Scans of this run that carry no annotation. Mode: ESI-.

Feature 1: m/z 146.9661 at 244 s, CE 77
61.988 100

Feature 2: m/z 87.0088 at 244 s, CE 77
87.009 100
45.588 36

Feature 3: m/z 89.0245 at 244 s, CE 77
89.025 100
43.019 29

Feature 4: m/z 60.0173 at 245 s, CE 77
60.017 100

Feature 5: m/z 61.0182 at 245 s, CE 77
61.018 100
42.043 1

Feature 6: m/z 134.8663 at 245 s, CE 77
134.866 100
122.076 2
107.991 2
99.926 8
87.926 2

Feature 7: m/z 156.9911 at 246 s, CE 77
112.922 11
59.014 100

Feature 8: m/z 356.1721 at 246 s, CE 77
219.175 55
213.956 48
170.024 47
61.989 100

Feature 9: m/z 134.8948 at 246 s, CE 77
134.895 100
113.219 6
99.926 13

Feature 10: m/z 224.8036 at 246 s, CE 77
224.804 100
126.905 64
123.567 11
81.328 11
69.292 12
62.496 11
62.294 13
50.625 12

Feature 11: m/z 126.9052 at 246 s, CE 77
126.905 100
76.933 9
59.014 15
44.998 27

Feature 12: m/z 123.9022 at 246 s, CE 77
123.902 100
117.608 8
112.276 8
92.494 9
73.444 8
53.235 9

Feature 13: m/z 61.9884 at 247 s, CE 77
61.988 100
45.994 6

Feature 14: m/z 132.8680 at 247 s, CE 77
132.868 100
130.450 3
96.791 3
95.763 3
87.832 2
87.217 3
59.775 3
46.714 3

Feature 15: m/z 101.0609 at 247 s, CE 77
101.061 100
74.138 8

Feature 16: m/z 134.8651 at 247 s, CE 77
134.866 100
99.926 7
92.026 3

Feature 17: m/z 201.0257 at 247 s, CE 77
173.873 19
165.490 18
140.033 19
92.817 20
59.763 16
59.014 100

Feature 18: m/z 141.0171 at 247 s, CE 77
59.014 100

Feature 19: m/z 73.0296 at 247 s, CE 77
73.030 100
48.930 3

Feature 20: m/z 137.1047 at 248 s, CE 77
137.105 100
129.374 2
108.770 2
107.378 2
97.783 2
65.570 2
53.496 2

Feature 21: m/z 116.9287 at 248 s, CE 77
116.929 100
99.926 36
93.851 4
59.014 7

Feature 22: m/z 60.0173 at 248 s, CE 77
60.017 100

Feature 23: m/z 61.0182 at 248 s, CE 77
61.018 100

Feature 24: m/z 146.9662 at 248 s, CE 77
61.988 100

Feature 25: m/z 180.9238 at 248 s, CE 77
163.937 21
150.140 20
83.025 100
50.898 23
41.999 23

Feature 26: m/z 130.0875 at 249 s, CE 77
130.087 100
51.802 9

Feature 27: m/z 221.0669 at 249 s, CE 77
91.070 87
83.527 100

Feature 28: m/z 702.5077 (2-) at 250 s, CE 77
1402.335 5
267.233 100
255.233 35
253.220 4

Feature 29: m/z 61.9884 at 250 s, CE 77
61.988 100
45.994 6

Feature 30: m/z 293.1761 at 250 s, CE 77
293.180 4
274.882 4
236.106 59
221.183 5
221.155 100
220.147 50
193.161 4
192.116 7
96.960 4
71.014 6

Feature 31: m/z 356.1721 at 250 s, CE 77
287.812 85
227.749 93
187.126 81
160.058 97
61.989 100

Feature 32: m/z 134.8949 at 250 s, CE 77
134.895 100
115.958 5
114.989 5
99.926 18

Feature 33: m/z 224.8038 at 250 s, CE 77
224.804 100
206.005 13
174.881 14
126.905 69

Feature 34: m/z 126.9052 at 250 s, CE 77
126.905 100
59.014 13
45.988 11
44.998 23

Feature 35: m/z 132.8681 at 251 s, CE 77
132.868 100
82.438 3
47.904 3

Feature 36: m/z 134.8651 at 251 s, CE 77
134.866 100
99.926 8
50.053 2

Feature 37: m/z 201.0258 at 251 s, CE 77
163.999 13
89.033 14
85.093 15
59.014 100

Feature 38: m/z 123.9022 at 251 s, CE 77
123.902 100
110.600 8
94.819 8
51.080 7
47.146 8

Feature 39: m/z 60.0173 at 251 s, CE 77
60.017 100
59.014 1

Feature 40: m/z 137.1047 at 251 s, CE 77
137.105 100
96.602 2
80.679 2
70.825 2
60.220 2
40.394 2

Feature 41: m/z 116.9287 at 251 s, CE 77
116.929 100
99.926 38
76.797 5
75.908 4
57.253 4
51.542 4

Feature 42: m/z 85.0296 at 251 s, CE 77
85.029 100

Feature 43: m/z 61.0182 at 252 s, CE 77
61.018 100

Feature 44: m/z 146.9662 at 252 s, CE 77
61.988 100
45.994 4

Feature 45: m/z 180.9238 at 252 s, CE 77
104.546 22
86.641 24
83.025 100
75.024 24

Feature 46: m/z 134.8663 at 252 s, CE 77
134.866 100
99.926 11
51.014 3

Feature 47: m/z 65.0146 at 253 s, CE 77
65.015 100
44.912 3

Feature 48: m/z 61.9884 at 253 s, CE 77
61.988 100
45.994 7

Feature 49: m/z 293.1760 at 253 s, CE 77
293.180 5
274.883 4
236.106 58
221.183 5
221.155 100
220.147 50
220.122 4
193.160 3
192.115 5
71.014 5

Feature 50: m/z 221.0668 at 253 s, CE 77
178.985 87
90.676 92
75.974 83
49.418 100

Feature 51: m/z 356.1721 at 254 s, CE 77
292.479 84
131.735 74
122.850 100
100.998 87
67.871 84

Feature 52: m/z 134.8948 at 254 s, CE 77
134.895 100
99.926 12
81.985 5

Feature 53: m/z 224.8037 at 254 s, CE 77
224.804 100
126.905 96
94.536 20
83.725 16
63.609 20
58.550 22

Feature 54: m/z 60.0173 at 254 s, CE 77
60.017 100

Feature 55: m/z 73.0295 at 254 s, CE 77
73.030 100
55.024 3

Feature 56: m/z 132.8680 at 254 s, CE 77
132.868 100
117.072 2
65.014 2
56.038 2

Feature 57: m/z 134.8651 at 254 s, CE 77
134.866 100
99.926 7

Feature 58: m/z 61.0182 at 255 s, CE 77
61.018 100

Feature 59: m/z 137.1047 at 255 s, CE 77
137.105 100
108.066 1
95.871 1

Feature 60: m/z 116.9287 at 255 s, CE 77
116.929 100
99.926 38
77.332 5
73.030 5
71.871 5
67.157 5
64.798 4
59.186 5
47.746 4
42.375 4

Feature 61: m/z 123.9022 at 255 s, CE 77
123.902 100
82.041 13
41.015 19

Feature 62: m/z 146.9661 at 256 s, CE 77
61.988 100
45.994 5

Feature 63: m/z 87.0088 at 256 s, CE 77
87.045 100
87.009 76

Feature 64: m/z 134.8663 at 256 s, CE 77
134.866 100
99.926 7
77.615 2
66.726 3

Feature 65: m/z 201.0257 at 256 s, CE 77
118.777 11
118.751 10
59.014 100
49.720 10

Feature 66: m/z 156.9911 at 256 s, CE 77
112.923 13
98.425 15
59.014 100
43.266 13

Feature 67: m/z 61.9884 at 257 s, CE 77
61.988 100
45.994 7

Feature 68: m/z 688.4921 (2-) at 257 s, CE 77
688.489 3
255.233 36
253.217 100
212.101 3
196.038 5

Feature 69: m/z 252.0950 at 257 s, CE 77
170.092 100
161.952 19
153.066 58
152.773 17
130.461 19
107.681 17
97.225 18
94.816 18
59.204 22
57.335 17

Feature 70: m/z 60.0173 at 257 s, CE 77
60.017 100

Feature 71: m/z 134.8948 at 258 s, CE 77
134.895 100
99.926 15

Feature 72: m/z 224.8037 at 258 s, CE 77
224.804 100
126.905 58

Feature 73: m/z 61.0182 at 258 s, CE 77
61.018 100

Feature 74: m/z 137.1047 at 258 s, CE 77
137.105 100
51.922 1
40.931 1

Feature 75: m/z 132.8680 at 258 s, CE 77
132.868 100
95.780 2
75.871 2
56.902 2
49.262 2

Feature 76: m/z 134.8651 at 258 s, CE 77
134.866 100
99.926 8

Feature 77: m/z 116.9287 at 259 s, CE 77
116.929 100
99.926 29
94.440 5
48.477 4
46.892 5

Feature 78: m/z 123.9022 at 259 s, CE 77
123.902 100
82.041 14
82.030 8
41.023 8
41.015 13

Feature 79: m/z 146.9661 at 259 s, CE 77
61.988 100
45.994 4

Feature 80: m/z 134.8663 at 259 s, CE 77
134.866 100
107.983 2
99.926 3
88.054 2

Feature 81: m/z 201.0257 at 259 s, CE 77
180.185 17
163.444 15
82.928 12
59.014 100
46.466 14

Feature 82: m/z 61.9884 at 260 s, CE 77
61.988 100
45.994 6

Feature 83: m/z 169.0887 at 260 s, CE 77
169.088 72
152.062 100
73.172 44
57.565 42
40.589 48

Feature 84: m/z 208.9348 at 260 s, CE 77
148.676 90
124.643 82
118.458 81
94.181 100
88.415 87
64.171 74
61.874 79
53.800 72
52.396 78
49.191 73

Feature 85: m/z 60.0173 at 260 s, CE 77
60.017 100
59.014 1

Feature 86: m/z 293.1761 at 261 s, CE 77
293.179 4
274.882 4
236.106 56
221.155 100
220.147 47
193.162 4
192.116 6
96.961 3
71.014 4

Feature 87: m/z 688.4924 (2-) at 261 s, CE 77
844.366 3
504.149 3
281.249 5
255.233 42
253.217 100

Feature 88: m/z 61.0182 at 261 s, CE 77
61.018 100

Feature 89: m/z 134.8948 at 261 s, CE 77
134.895 100
99.926 11
95.431 5
47.457 5
45.765 5

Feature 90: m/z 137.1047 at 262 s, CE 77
137.105 100
94.981 1
51.020 1
48.039 1
46.002 1

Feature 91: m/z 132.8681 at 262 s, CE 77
132.868 100
99.931 3
81.340 2
61.217 2

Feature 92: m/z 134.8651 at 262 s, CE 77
134.866 100
99.926 6
92.026 2

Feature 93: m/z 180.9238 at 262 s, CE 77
180.923 37
157.819 26
83.026 100
77.991 23

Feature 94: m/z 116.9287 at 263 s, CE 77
116.929 100
107.660 6
99.926 29
76.218 5
61.936 4
48.211 5
40.768 5

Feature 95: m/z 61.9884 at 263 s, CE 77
61.988 100
45.994 7

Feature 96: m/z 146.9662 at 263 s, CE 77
61.988 100
45.994 3

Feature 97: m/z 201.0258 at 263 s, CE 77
140.564 12
77.840 10
61.507 10
59.014 100
53.567 11
53.523 11
49.885 11
45.341 10

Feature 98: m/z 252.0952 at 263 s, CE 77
223.815 32
187.000 25
170.092 100
157.144 24
153.066 56

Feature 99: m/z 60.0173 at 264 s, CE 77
60.017 100
59.014 1

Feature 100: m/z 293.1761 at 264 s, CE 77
293.178 4
274.883 4
236.106 64
221.182 5
221.155 100
220.147 48
193.161 3
192.116 10
96.961 4
71.014 5

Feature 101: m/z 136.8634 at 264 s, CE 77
136.863 100
98.734 8
64.286 7
63.248 8
47.562 7
44.141 7

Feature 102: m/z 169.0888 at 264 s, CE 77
169.089 89
152.063 100
109.759 59
95.811 56
77.243 58
55.043 62
51.414 56
46.818 64

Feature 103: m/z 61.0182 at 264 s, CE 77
61.018 100

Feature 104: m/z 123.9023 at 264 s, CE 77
123.902 100
113.347 8
98.217 10
79.820 8
75.506 9
56.195 9
50.691 9

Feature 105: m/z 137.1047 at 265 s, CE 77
137.105 100
90.096 1

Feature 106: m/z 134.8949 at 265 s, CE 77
134.895 100
99.926 18
92.026 7
69.100 5
50.061 4

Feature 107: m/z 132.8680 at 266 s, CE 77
132.868 100
122.248 2
118.541 2
73.651 2
49.559 2
44.447 2

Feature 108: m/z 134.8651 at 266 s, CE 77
134.866 100
99.926 5
78.883 3

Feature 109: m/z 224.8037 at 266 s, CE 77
224.804 100
169.687 15
126.906 55
82.509 16
74.786 18
53.994 18

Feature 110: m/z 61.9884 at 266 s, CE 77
61.988 100
45.994 6

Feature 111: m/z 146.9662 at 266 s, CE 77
61.988 100
45.994 4

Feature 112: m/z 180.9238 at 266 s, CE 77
180.925 31
135.120 21
83.025 100
81.102 21

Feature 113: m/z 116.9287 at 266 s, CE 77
116.929 100
99.926 29
78.866 5

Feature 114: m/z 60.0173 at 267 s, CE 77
60.017 100

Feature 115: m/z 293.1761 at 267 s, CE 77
274.882 3
236.106 56
221.155 100
220.147 50
193.160 3
192.116 7
71.014 6

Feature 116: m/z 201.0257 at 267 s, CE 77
157.037 11
117.472 10
72.539 10
70.729 10
64.099 12
59.014 100

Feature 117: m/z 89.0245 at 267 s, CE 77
89.024 100
43.019 24

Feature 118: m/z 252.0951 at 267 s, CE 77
200.196 17
170.093 100
153.066 49
145.998 16
94.116 20

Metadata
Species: Escherichia coli
MS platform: Thermo Orbitrap Exploris 240
Treatment: untreated growth control
Strain: clinical isolate
Material: bacterial cell pellet
Time: 2 h
Run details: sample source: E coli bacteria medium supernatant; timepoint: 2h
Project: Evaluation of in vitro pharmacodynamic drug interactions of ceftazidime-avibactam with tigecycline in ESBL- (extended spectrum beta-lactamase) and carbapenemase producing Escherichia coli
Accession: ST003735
